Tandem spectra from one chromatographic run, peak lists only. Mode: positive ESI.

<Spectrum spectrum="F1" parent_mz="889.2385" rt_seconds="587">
<Mz>221.0660 225.0250 239.0775 299.0491 341.0080 355.0602 356.0610 359.0186 360.0209 429.0828</Mz>
<ab>28 32 60 58 31 100 28 83 28 60</ab>
</Spectrum>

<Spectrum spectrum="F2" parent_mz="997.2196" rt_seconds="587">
<Mz>433.0693 467.0983 507.0904 541.1192 542.1214 543.1167 929.2306 930.2340 931.2314 932.2300</Mz>
<ab>56 26 23 100 48 31 71 67 52 23</ab>
</Spectrum>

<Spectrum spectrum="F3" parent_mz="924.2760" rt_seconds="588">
<Mz>223.0458 284.9963 299.0490 355.0606 356.0611 357.0590 359.0195 371.0924 429.0820 430.0830</Mz>
<ab>16 15 31 100 32 18 35 40 31 14</ab>
</Spectrum>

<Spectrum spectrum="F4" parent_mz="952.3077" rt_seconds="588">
<Mz>355.0603 359.0204 429.0823 433.0690 467.0965 541.1189 542.1188 543.1168 615.1400 616.1407</Mz>
<ab>32 14 14 43 32 100 48 36 21 17</ab>
</Spectrum>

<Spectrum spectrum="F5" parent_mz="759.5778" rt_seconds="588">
<Mz>142.9114 281.2332 299.0491 332.2552 355.0626 613.5995 755.5839 756.5936 757.5870 759.5779</Mz>
<ab>1 5 2 1 2 1 3 9 4 100</ab>
</Spectrum>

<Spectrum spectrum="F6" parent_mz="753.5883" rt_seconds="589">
<Mz>281.2341 750.5955 753.5887</Mz>
<ab>1 1 100</ab>
</Spectrum>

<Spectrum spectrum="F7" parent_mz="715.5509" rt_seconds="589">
<Mz>281.2331 712.5661 713.5794 715.5510</Mz>
<ab>1 1 1 100</ab>
</Spectrum>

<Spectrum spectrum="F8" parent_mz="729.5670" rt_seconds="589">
<Mz>142.9121 298.3275 355.0605 664.4581 726.4300 726.5779 727.5668 729.5675</Mz>
<ab>1 1 1 1 1 1 2 100</ab>
</Spectrum>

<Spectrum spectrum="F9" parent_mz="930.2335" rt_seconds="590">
<Mz>299.0491 355.0603 356.0608 357.0592 359.0190 361.0166 371.0926 373.0899 431.0817 930.2321</Mz>
<ab>22 68 50 58 27 21 27 20 25 100</ab>
</Spectrum>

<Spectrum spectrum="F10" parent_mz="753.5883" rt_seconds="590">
<Mz>142.9140 299.0587 331.2516 357.2680 611.5728 749.5906 750.5096 750.5980 751.5892 753.5866</Mz>
<ab>1 1 3 1 1 2 1 9 4 100</ab>
</Spectrum>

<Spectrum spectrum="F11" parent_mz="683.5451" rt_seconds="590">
<Mz>223.0453 299.0457 307.2498 355.0593 383.2480 680.4363 680.5494 681.0095 681.5569 683.5455</Mz>
<ab>2 2 2 2 1 2 23 2 4 100</ab>
</Spectrum>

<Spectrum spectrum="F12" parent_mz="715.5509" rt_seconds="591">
<Mz>281.2339 712.5648 715.5511</Mz>
<ab>1 2 100</ab>
</Spectrum>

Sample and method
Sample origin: Rivulariaceae (cyanobacteria)
Instrument: maXis
Preparation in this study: Cyanobacteria extracts and SPE fractions; UltiMate 3000 UPLC, Kinetex 1.7 um C18 column (50x2.1 mm), maXis Impact HD Q-TOF, ESI.
Study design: Extracts and solid-phase extraction (SPE) fractions of cyanobacteria (Rivulariaceae) were analysed by LC-MS/MS for molecular networking. The runs include crude extracts, SPE fractions, methanol blanks and QC samples; no treatment comparison is designed.
Method: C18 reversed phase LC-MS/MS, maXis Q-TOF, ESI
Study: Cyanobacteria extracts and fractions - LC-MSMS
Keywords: Rivulariaceae, Cyanobacteria
